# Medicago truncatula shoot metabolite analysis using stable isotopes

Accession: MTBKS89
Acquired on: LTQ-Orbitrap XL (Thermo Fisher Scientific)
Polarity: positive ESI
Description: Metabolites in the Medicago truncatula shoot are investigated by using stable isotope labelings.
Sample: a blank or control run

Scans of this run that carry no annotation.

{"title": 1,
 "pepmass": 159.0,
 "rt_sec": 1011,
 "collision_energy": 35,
 "ms2": [[77.0, 5], [91.0, 22], [97.0, 100], [107.0, 9], [112.9, 6], [114.2, 5], [115.0, 21], [117.0, 12], [117.9, 17], [129.0, 9], [131.0, 4], [137.9, 4], [141.0, 4], [146.8, 4]]}

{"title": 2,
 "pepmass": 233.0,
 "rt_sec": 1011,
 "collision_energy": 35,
 "ms2": [[153.0, 7], [171.1, 3], [174.2, 14], [175.2, 2], [177.0, 5], [187.1, 5], [189.2, 3], [192.0, 100], [195.0, 6], [210.0, 35], [214.5, 2], [215.2, 9], [218.0, 19]]}

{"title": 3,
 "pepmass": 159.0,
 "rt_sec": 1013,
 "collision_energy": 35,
 "ms2": [[77.0, 4], [90.9, 24], [96.9, 100], [107.0, 7], [112.9, 7], [114.2, 4], [115.0, 18], [116.9, 10], [118.0, 18], [129.0, 10], [131.1, 4], [138.0, 6], [141.2, 5], [147.0, 6]]}

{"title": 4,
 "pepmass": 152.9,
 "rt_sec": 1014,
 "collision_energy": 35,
 "ms2": [[93.1, 23], [95.0, 28], [97.1, 16], [107.1, 16], [109.1, 45], [111.1, 43], [112.0, 78], [125.0, 35], [126.0, 23], [129.8, 12], [132.1, 14], [135.0, 100], [141.1, 13], [143.4, 13]]}

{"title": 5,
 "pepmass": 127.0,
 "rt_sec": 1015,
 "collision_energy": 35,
 "ms2": [[84.9, 100]]}

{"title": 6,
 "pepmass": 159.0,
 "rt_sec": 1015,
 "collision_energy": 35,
 "ms2": [[77.0, 5], [91.0, 23], [96.9, 100], [106.9, 7], [113.0, 6], [114.3, 6], [114.9, 19], [117.0, 10], [118.0, 18], [128.9, 11], [131.0, 4], [138.0, 6], [141.1, 5], [146.9, 5]]}

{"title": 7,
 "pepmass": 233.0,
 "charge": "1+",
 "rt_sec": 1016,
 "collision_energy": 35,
 "ms2": [[153.1, 5], [174.1, 10], [175.2, 2], [177.1, 4], [187.1, 3], [191.9, 100], [195.0, 5], [209.8, 29], [215.0, 7], [217.4, 2], [218.1, 12]]}

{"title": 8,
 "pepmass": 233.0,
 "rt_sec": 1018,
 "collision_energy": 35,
 "ms2": [[153.0, 7], [174.2, 9], [175.1, 3], [177.1, 4], [187.2, 3], [191.9, 100], [194.9, 6], [209.9, 29], [215.1, 8], [218.1, 13]]}

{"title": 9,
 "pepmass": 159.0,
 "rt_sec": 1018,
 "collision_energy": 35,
 "ms2": [[76.9, 6], [90.9, 24], [97.0, 100], [106.9, 8], [113.0, 6], [114.2, 5], [115.0, 22], [117.0, 12], [118.0, 18], [129.0, 11], [131.1, 6], [137.9, 4], [141.0, 8], [146.9, 8]]}

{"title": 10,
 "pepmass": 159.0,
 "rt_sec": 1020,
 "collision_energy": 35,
 "ms2": [[76.9, 4], [90.9, 25], [97.0, 100], [107.0, 8], [113.0, 6], [114.1, 4], [115.0, 17], [117.0, 12], [117.9, 15], [128.9, 11], [131.1, 4], [137.9, 5], [141.1, 7], [147.4, 5]]}

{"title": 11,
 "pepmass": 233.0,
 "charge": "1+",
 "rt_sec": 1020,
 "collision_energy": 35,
 "ms2": [[153.1, 4], [174.1, 7], [175.2, 2], [177.0, 5], [187.1, 2], [189.2, 2], [191.9, 100], [195.0, 5], [205.2, 2], [209.9, 30], [215.2, 6], [218.0, 16]]}

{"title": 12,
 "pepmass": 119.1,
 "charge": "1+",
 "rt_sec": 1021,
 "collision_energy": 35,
 "ms2": [[60.0, 43], [69.1, 22], [76.9, 3], [88.0, 6], [90.5, 10], [91.1, 11], [98.5, 100], [99.1, 9], [101.1, 10], [107.5, 77], [110.0, 24], [113.1, 3], [116.5, 4], [118.9, 24]]}

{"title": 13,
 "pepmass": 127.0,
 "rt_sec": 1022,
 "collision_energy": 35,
 "ms2": [[84.8, 100], [105.7, 3], [109.0, 2]]}

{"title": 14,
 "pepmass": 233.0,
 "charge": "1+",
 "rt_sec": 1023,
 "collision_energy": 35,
 "ms2": [[153.0, 6], [171.2, 2], [174.2, 10], [175.2, 3], [177.0, 4], [192.0, 100], [194.9, 7], [204.9, 3], [209.9, 32], [215.2, 6], [218.1, 15]]}

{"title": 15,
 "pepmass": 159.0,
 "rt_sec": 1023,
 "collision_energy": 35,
 "ms2": [[77.0, 5], [91.0, 22], [97.0, 100], [107.0, 9], [108.0, 4], [112.9, 6], [114.2, 6], [115.0, 17], [116.9, 9], [118.0, 17], [129.0, 11], [131.1, 5], [141.1, 4], [146.9, 5]]}

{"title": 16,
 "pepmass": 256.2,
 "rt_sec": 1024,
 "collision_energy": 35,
 "ms2": [[214.3, 2], [215.0, 20], [232.8, 3], [239.1, 100], [241.3, 4], [256.2, 3]]}

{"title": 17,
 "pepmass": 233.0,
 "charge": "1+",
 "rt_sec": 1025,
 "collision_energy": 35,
 "ms2": [[153.0, 3], [174.3, 10], [175.2, 3], [176.9, 5], [187.0, 3], [189.2, 2], [191.9, 100], [194.9, 5], [209.9, 33], [215.0, 5], [218.0, 15]]}

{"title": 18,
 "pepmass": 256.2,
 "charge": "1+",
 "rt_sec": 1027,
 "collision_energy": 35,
 "ms2": [[215.0, 6], [239.1, 100], [241.2, 2], [256.1, 2]]}

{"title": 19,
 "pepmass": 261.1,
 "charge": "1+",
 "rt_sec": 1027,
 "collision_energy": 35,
 "ms2": [[167.0, 12], [179.2, 39], [201.2, 33], [215.2, 87], [217.2, 18], [219.7, 100], [232.2, 23], [233.2, 31], [238.0, 12], [243.1, 95], [244.0, 25], [246.2, 45], [247.2, 47], [261.3, 50]]}

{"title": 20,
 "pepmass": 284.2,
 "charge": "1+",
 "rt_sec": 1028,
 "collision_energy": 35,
 "ms2": [[239.2, 100], [266.2, 3], [269.3, 2]]}

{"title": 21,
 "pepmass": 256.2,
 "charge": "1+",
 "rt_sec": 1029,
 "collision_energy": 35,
 "ms2": [[215.1, 6], [227.1, 2], [239.1, 100], [241.2, 3]]}

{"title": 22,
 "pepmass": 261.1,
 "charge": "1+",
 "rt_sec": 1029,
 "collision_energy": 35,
 "ms2": [[179.1, 23], [203.9, 10], [215.1, 44], [217.0, 9], [219.2, 24], [220.0, 50], [232.3, 9], [233.2, 23], [237.3, 12], [238.0, 12], [243.2, 100], [246.0, 35], [247.2, 43], [261.2, 29]]}

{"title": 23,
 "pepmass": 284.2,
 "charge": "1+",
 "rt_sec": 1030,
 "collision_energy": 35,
 "ms2": [[239.1, 100], [241.2, 3], [243.1, 2], [255.1, 2], [256.1, 2], [266.1, 5], [269.3, 2]]}

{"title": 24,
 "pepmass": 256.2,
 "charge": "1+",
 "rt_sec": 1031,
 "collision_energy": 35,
 "ms2": [[213.9, 3], [215.0, 16], [227.2, 3], [238.3, 4], [239.2, 100], [241.2, 5], [256.2, 3]]}

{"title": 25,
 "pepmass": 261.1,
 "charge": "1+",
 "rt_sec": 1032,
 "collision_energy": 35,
 "ms2": [[215.1, 47], [217.0, 13], [218.6, 15], [219.4, 16], [220.1, 68], [232.3, 16], [233.2, 18], [237.5, 15], [240.4, 17], [243.1, 100], [244.2, 27], [246.2, 27], [247.2, 35], [261.3, 29]]}

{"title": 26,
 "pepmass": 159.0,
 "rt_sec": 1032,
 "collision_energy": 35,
 "ms2": [[76.9, 2], [91.0, 20], [96.9, 100], [101.0, 2], [107.0, 5], [113.0, 4], [114.2, 4], [115.0, 18], [116.9, 8], [118.0, 13], [129.0, 8], [131.1, 4], [138.3, 4], [141.0, 3]]}

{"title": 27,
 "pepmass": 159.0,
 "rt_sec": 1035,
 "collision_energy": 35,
 "ms2": [[77.0, 5], [90.9, 23], [96.9, 100], [100.9, 3], [107.0, 8], [112.9, 5], [114.0, 4], [114.9, 19], [117.0, 10], [118.0, 15], [129.0, 11], [131.1, 4], [138.0, 5], [146.8, 4]]}

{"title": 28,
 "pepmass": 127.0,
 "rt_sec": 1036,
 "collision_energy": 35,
 "ms2": [[85.0, 100]]}

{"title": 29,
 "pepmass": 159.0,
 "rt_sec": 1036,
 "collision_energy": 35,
 "ms2": [[77.1, 3], [91.0, 16], [96.9, 100], [106.9, 4], [113.0, 4], [114.2, 2], [115.0, 16], [116.9, 7], [117.9, 14], [128.9, 8], [131.0, 3], [138.0, 3], [141.0, 4], [146.9, 5]]}

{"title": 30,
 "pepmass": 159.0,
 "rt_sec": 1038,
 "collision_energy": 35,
 "ms2": [[91.0, 7], [96.9, 54], [98.0, 2], [106.9, 51], [114.0, 4], [115.0, 11], [115.9, 4], [116.9, 100], [118.0, 6], [129.0, 3], [137.6, 8], [141.1, 4], [146.5, 8], [155.3, 3]]}

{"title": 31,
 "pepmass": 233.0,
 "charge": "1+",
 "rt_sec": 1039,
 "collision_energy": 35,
 "ms2": [[153.0, 3], [174.2, 12], [175.3, 2], [177.0, 6], [187.1, 4], [189.1, 3], [191.9, 100], [195.0, 6], [209.4, 4], [210.0, 28], [215.1, 8], [217.5, 4], [218.1, 12]]}

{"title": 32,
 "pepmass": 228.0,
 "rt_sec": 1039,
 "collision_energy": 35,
 "ms2": [[187.0, 100], [209.2, 14], [210.2, 10], [211.2, 9], [228.1, 3]]}

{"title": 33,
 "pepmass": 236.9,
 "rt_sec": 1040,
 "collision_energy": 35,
 "ms2": [[86.0, 14], [87.1, 7], [179.1, 6], [180.1, 4], [191.2, 4], [194.1, 5], [195.2, 5], [196.0, 54], [208.2, 7], [213.8, 17], [219.0, 100], [221.2, 8], [222.2, 12], [236.9, 28]]}

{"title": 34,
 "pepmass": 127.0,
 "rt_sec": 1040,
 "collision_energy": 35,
 "ms2": [[85.0, 100], [105.7, 2]]}

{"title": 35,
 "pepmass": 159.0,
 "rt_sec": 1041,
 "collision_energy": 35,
 "ms2": [[76.9, 4], [91.0, 25], [97.0, 100], [107.0, 8], [112.9, 6], [114.2, 4], [115.0, 18], [117.0, 11], [118.0, 14], [128.9, 10], [131.0, 5], [138.3, 6], [141.1, 4], [147.0, 5]]}

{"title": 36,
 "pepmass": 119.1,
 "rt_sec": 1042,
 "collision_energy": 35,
 "ms2": [[59.9, 62], [69.1, 29], [72.3, 6], [76.8, 5], [91.1, 47], [98.5, 100], [101.0, 7], [107.2, 83], [108.0, 5], [109.3, 11], [110.2, 38], [112.2, 3], [115.9, 8], [119.1, 16]]}

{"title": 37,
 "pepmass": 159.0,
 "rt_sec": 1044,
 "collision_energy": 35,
 "ms2": [[77.0, 4], [90.9, 26], [96.9, 100], [107.0, 8], [113.0, 7], [114.2, 5], [115.1, 20], [116.9, 10], [117.9, 16], [129.0, 9], [131.1, 5], [138.0, 4], [141.1, 6], [147.1, 7]]}

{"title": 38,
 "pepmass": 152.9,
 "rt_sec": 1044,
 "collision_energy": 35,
 "ms2": [[93.0, 18], [95.0, 45], [97.1, 14], [107.0, 24], [109.1, 30], [111.2, 51], [112.0, 80], [125.1, 40], [126.0, 16], [132.3, 24], [134.4, 11], [135.0, 100], [141.0, 14], [143.7, 12]]}

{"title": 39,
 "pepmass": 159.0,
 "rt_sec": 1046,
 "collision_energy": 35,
 "ms2": [[77.1, 3], [90.9, 13], [96.9, 100], [107.0, 4], [113.0, 4], [114.2, 3], [114.9, 18], [117.0, 7], [118.0, 11], [129.0, 9], [131.1, 3], [137.9, 2], [141.1, 3], [147.0, 3]]}

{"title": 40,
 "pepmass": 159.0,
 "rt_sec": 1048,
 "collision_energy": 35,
 "ms2": [[76.9, 4], [91.0, 17], [96.9, 100], [101.0, 3], [107.1, 6], [113.1, 4], [115.0, 20], [117.0, 8], [118.0, 14], [128.9, 8], [131.1, 4], [138.5, 3], [141.0, 5], [147.2, 7]]}

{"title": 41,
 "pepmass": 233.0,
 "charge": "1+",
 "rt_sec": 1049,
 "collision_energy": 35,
 "ms2": [[174.2, 6], [177.0, 5], [187.1, 2], [192.0, 100], [194.9, 5], [209.8, 36], [215.2, 4], [218.0, 15]]}

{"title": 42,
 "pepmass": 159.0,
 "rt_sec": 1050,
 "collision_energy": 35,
 "ms2": [[77.0, 4], [91.0, 14], [96.9, 100], [100.9, 3], [107.0, 6], [113.0, 4], [115.0, 21], [117.0, 7], [117.9, 12], [129.0, 9], [131.1, 4], [138.2, 6], [141.1, 4], [146.8, 3]]}

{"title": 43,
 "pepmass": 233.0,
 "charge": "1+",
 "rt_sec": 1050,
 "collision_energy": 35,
 "ms2": [[153.1, 2], [174.2, 5], [177.0, 4], [187.1, 3], [192.0, 100], [195.0, 6], [209.9, 29], [215.2, 5], [218.0, 16]]}

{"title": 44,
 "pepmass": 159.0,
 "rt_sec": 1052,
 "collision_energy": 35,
 "ms2": [[77.0, 3], [91.0, 14], [96.9, 100], [100.9, 2], [107.0, 5], [113.0, 4], [114.0, 3], [114.9, 20], [116.9, 7], [117.9, 11], [128.9, 7], [137.9, 3], [141.0, 3], [147.0, 4]]}

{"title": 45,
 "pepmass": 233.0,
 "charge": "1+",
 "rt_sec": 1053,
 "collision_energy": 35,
 "ms2": [[153.1, 4], [174.1, 10], [175.1, 2], [177.0, 5], [187.1, 3], [191.9, 100], [195.0, 5], [209.9, 30], [215.1, 6], [218.0, 17]]}

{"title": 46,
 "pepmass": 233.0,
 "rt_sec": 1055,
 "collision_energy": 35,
 "ms2": [[153.1, 3], [174.2, 10], [176.9, 5], [187.1, 3], [191.8, 100], [195.0, 6], [209.9, 31], [215.1, 5], [218.0, 13]]}

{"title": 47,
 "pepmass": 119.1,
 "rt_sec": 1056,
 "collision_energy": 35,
 "ms2": [[60.1, 41], [69.1, 14], [76.9, 4], [87.2, 3], [88.0, 9], [91.0, 43], [98.4, 100], [99.1, 6], [101.1, 7], [107.3, 95], [108.1, 4], [110.0, 46], [116.4, 17], [118.9, 18]]}

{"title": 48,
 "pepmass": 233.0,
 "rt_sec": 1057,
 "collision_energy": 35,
 "ms2": [[153.0, 4], [174.2, 10], [175.1, 3], [177.0, 4], [187.1, 2], [191.9, 100], [195.0, 7], [209.9, 34], [215.0, 8], [217.9, 15]]}

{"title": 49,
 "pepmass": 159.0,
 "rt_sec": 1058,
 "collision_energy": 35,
 "ms2": [[77.1, 4], [91.0, 15], [96.9, 100], [101.0, 3], [106.9, 5], [113.0, 4], [115.0, 20], [117.0, 7], [117.9, 12], [129.0, 8], [131.0, 2], [138.0, 4], [146.8, 2], [147.4, 2]]}

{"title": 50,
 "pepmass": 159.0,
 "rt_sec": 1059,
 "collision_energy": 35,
 "ms2": [[91.0, 16], [97.0, 100], [101.0, 3], [107.0, 5], [108.0, 2], [112.9, 3], [114.9, 20], [117.0, 7], [118.0, 11], [129.0, 10], [130.9, 3], [137.9, 3], [141.0, 3], [147.3, 4]]}

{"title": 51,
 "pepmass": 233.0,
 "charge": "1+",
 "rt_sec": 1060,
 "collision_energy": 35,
 "ms2": [[153.0, 2], [174.1, 7], [177.0, 5], [187.2, 2], [191.9, 100], [195.0, 6], [209.9, 32], [215.3, 4], [218.0, 15]]}

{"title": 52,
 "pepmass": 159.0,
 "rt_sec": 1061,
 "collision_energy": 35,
 "ms2": [[90.9, 8], [96.9, 40], [107.1, 58], [114.0, 3], [114.9, 8], [116.1, 6], [117.0, 100], [118.0, 6], [129.0, 4], [137.6, 9], [138.7, 3], [141.1, 4], [146.4, 6], [147.3, 3]]}

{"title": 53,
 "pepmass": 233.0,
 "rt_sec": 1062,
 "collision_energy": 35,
 "ms2": [[153.1, 3], [174.1, 8], [175.2, 3], [176.9, 4], [187.1, 3], [189.1, 2], [191.9, 100], [194.9, 6], [209.8, 32], [215.1, 9], [217.9, 13]]}

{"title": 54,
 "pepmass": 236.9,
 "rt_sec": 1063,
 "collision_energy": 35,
 "ms2": [[86.0, 19], [87.0, 11], [179.2, 5], [180.2, 4], [195.3, 7], [195.9, 50], [208.2, 6], [209.1, 4], [213.9, 16], [219.0, 100], [220.1, 3], [221.2, 11], [222.3, 12], [236.9, 31]]}

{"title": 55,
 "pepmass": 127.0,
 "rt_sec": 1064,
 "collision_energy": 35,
 "ms2": [[84.9, 100], [109.0, 2], [114.5, 2]]}

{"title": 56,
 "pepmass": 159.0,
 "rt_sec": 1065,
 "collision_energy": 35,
 "ms2": [[76.9, 7], [91.0, 25], [97.0, 100], [107.0, 7], [112.9, 6], [114.0, 4], [115.1, 22], [116.9, 11], [117.9, 16], [128.8, 10], [131.0, 6], [138.3, 7], [141.0, 6], [146.8, 5]]}

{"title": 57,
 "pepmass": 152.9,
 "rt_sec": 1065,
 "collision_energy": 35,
 "ms2": [[93.0, 13], [95.1, 37], [97.1, 16], [107.0, 19], [109.0, 42], [111.0, 47], [112.0, 78], [124.1, 13], [125.0, 39], [125.9, 20], [134.5, 16], [135.1, 100], [136.0, 17], [141.5, 12]]}

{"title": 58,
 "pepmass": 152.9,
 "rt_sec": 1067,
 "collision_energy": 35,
 "ms2": [[93.1, 22], [94.9, 31], [97.0, 12], [107.0, 19], [109.1, 34], [111.1, 57], [111.9, 80], [125.1, 37], [126.0, 23], [132.3, 22], [134.1, 9], [135.2, 100], [141.6, 9], [143.8, 17]]}

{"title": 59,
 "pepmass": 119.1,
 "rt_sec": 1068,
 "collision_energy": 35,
 "ms2": [[60.0, 25], [69.0, 14], [77.0, 3], [88.0, 3], [91.0, 24], [96.4, 5], [98.4, 100], [100.9, 5], [105.1, 4], [107.3, 60], [108.1, 3], [110.0, 29], [111.0, 5], [119.1, 10]]}

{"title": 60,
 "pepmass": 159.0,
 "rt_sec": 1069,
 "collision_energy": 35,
 "ms2": [[90.9, 9], [96.9, 37], [106.9, 56], [114.0, 3], [115.0, 7], [116.0, 4], [117.0, 100], [118.0, 5], [128.9, 3], [137.6, 7], [140.0, 3], [141.0, 5], [146.4, 6], [147.2, 3]]}

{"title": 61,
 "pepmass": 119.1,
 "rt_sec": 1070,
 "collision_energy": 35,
 "ms2": [[60.0, 28], [69.1, 18], [77.1, 4], [88.1, 6], [91.0, 21], [97.9, 21], [98.5, 58], [101.1, 4], [107.3, 100], [108.1, 9], [110.0, 40], [114.1, 4], [116.4, 7], [118.8, 23]]}

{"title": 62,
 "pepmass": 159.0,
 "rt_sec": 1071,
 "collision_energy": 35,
 "ms2": [[90.9, 8], [97.0, 42], [106.9, 57], [114.0, 3], [115.0, 9], [116.0, 3], [117.0, 100], [118.0, 6], [129.0, 4], [137.4, 6], [138.2, 4], [141.0, 4], [146.5, 6], [155.4, 3]]}

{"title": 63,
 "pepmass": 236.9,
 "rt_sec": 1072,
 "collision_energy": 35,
 "ms2": [[86.2, 12], [87.1, 7], [179.2, 3], [191.1, 3], [194.3, 4], [195.3, 7], [195.9, 59], [208.3, 7], [209.2, 3], [214.0, 16], [219.0, 100], [221.2, 9], [222.2, 14], [237.0, 33]]}

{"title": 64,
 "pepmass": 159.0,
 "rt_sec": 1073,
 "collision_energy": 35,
 "ms2": [[91.0, 8], [97.0, 44], [107.0, 54], [114.1, 3], [114.9, 10], [116.0, 5], [117.0, 100], [117.9, 6], [128.9, 4], [137.4, 4], [138.3, 3], [140.2, 3], [141.0, 3], [146.4, 7]]}

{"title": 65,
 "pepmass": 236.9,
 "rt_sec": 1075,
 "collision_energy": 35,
 "ms2": [[86.1, 10], [87.0, 8], [179.2, 3], [191.2, 3], [194.1, 4], [195.4, 10], [196.0, 49], [208.2, 4], [213.9, 17], [219.0, 100], [219.9, 4], [221.1, 11], [222.3, 11], [236.9, 32]]}

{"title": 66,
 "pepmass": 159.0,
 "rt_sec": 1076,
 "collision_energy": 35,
 "ms2": [[90.9, 7], [97.0, 42], [106.9, 59], [114.0, 3], [114.9, 10], [116.0, 5], [117.0, 100], [117.9, 7], [129.0, 4], [137.6, 8], [138.5, 3], [141.0, 4], [146.4, 7], [147.2, 3]]}

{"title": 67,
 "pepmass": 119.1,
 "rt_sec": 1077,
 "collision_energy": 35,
 "ms2": [[60.0, 28], [69.0, 19], [91.0, 23], [96.8, 4], [98.3, 92], [99.2, 15], [101.1, 12], [105.5, 4], [107.3, 100], [108.1, 9], [110.0, 34], [113.1, 4], [116.6, 9], [118.9, 20]]}

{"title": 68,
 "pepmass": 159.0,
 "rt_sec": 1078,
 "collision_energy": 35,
 "ms2": [[91.0, 7], [97.0, 42], [106.9, 59], [114.1, 4], [115.0, 8], [116.1, 5], [116.9, 100], [117.9, 5], [129.0, 5], [137.7, 7], [138.6, 3], [141.1, 5], [146.4, 7], [147.3, 3]]}

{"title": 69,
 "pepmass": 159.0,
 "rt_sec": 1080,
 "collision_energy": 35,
 "ms2": [[90.9, 6], [96.9, 40], [106.9, 55], [112.9, 2], [114.1, 3], [115.0, 7], [116.0, 5], [117.0, 100], [117.9, 6], [128.9, 4], [137.7, 8], [140.1, 2], [141.1, 4], [146.5, 7]]}

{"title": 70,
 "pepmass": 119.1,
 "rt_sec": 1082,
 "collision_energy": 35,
 "ms2": [[59.9, 36], [69.1, 16], [75.0, 4], [91.0, 42], [98.3, 100], [99.0, 6], [100.1, 8], [106.2, 8], [107.4, 83], [108.0, 6], [109.9, 40], [113.6, 5], [116.2, 14], [119.1, 18]]}

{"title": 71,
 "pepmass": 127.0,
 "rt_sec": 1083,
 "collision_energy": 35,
 "ms2": [[85.0, 100], [105.6, 2]]}

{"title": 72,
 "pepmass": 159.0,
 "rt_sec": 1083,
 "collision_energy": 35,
 "ms2": [[72.0, 3], [91.0, 17], [96.9, 100], [101.0, 3], [107.0, 6], [112.9, 5], [114.1, 4], [114.9, 20], [116.9, 8], [118.0, 15], [128.9, 11], [138.2, 7], [141.1, 4], [147.1, 5]]}

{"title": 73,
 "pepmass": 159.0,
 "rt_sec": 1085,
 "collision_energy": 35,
 "ms2": [[77.0, 4], [91.0, 16], [96.9, 100], [101.0, 3], [106.9, 5], [112.9, 4], [115.0, 20], [117.0, 8], [117.9, 13], [128.9, 8], [131.0, 3], [141.1, 3], [146.8, 5], [147.6, 2]]}

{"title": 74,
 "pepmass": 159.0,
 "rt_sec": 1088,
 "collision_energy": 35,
 "ms2": [[77.0, 4], [91.0, 16], [96.9, 100], [106.9, 7], [113.0, 4], [114.3, 4], [115.0, 21], [117.0, 9], [117.9, 13], [128.9, 8], [138.0, 4], [138.6, 4], [141.1, 3], [147.2, 4]]}

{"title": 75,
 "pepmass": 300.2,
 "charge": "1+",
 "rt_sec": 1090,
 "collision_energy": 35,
 "ms2": [[281.2, 3], [283.2, 100], [284.3, 4]]}

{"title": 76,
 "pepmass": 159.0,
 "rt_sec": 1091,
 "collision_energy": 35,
 "ms2": [[77.0, 4], [91.0, 17], [97.0, 100], [106.9, 7], [113.0, 4], [114.0, 3], [114.9, 19], [116.9, 9], [117.9, 13], [128.9, 8], [131.1, 3], [138.2, 6], [140.9, 5], [147.2, 5]]}

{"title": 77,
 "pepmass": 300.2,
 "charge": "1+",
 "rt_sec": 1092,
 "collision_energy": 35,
 "ms2": [[283.2, 100], [284.2, 5]]}

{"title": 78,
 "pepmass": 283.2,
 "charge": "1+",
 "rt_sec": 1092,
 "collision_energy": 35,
 "ms2": [[89.0, 51], [133.1, 100], [134.1, 8], [177.2, 74], [195.2, 20], [211.2, 3], [221.2, 8], [239.2, 15], [265.2, 10]]}

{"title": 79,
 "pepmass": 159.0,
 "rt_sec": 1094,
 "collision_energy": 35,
 "ms2": [[77.0, 4], [91.0, 13], [96.9, 100], [107.0, 5], [107.9, 3], [113.0, 4], [115.0, 19], [116.9, 8], [118.0, 14], [129.0, 9], [131.0, 3], [137.9, 4], [141.0, 4], [146.9, 4]]}

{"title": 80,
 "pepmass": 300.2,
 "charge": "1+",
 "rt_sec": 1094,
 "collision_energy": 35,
 "ms2": [[283.2, 100], [284.3, 4]]}

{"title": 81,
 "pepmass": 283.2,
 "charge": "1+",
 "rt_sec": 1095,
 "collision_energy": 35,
 "ms2": [[89.0, 59], [133.1, 100], [134.2, 8], [151.2, 2], [177.1, 80], [195.2, 23], [211.3, 4], [221.1, 8], [239.2, 16], [265.1, 12], [269.3, 2]]}

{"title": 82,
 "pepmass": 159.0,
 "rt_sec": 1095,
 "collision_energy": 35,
 "ms2": [[77.0, 5], [90.9, 17], [96.9, 100], [101.0, 3], [107.0, 7], [112.9, 4], [114.1, 4], [115.0, 21], [117.1, 10], [118.1, 14], [129.0, 9], [131.1, 4], [138.2, 5], [147.2, 6]]}

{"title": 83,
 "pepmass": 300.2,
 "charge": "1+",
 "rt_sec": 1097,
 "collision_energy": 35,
 "ms2": [[281.3, 3], [283.2, 100], [284.3, 4]]}

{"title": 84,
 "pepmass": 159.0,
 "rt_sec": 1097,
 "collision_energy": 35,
 "ms2": [[77.0, 5], [91.0, 14], [96.9, 100], [106.9, 5], [113.0, 4], [114.3, 5], [115.0, 16], [116.9, 8], [117.9, 14], [128.9, 9], [131.0, 3], [137.9, 5], [141.1, 5], [146.9, 5]]}

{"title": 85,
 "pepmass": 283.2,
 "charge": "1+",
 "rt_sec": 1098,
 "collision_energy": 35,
 "ms2": [[89.0, 53], [133.1, 100], [134.2, 19], [135.2, 9], [177.2, 76], [195.2, 22], [211.2, 9], [239.2, 16], [241.1, 9], [247.4, 7], [255.3, 9], [265.2, 44], [268.3, 6], [269.3, 7]]}

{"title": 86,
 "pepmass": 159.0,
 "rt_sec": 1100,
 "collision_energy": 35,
 "ms2": [[77.0, 5], [91.0, 17], [96.9, 100], [106.9, 6], [112.9, 4], [114.0, 3], [115.0, 18], [116.9, 10], [117.9, 15], [128.9, 8], [131.1, 4], [138.1, 5], [141.1, 4], [146.8, 4]]}

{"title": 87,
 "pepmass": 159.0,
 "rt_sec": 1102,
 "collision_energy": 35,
 "ms2": [[77.0, 4], [90.9, 21], [97.0, 100], [107.0, 7], [112.9, 6], [114.1, 3], [114.9, 19], [116.9, 10], [118.0, 16], [128.9, 7], [131.0, 5], [138.1, 4], [141.1, 4], [146.9, 5]]}

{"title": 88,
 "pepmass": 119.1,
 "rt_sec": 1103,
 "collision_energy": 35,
 "ms2": [[56.9, 5], [60.0, 27], [69.1, 21], [89.6, 4], [90.9, 31], [96.9, 5], [98.4, 100], [99.1, 10], [105.5, 8], [107.4, 96], [108.0, 9], [110.1, 22], [116.0, 12], [118.8, 36]]}

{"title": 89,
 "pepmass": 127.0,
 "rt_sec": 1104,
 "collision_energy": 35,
 "ms2": [[84.9, 100]]}

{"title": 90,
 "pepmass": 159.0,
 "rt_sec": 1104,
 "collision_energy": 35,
 "ms2": [[77.0, 4], [90.9, 21], [96.9, 100], [107.0, 6], [108.0, 3], [113.0, 5], [115.0, 23], [117.0, 11], [117.9, 13], [128.9, 11], [130.9, 4], [138.1, 5], [141.0, 5], [147.5, 4]]}

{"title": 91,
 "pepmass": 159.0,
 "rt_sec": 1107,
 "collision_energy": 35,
 "ms2": [[77.0, 5], [91.0, 17], [97.0, 100], [106.9, 6], [113.0, 4], [114.1, 4], [115.0, 19], [116.9, 9], [117.9, 13], [129.0, 11], [131.1, 4], [138.3, 6], [141.0, 4], [146.9, 5]]}
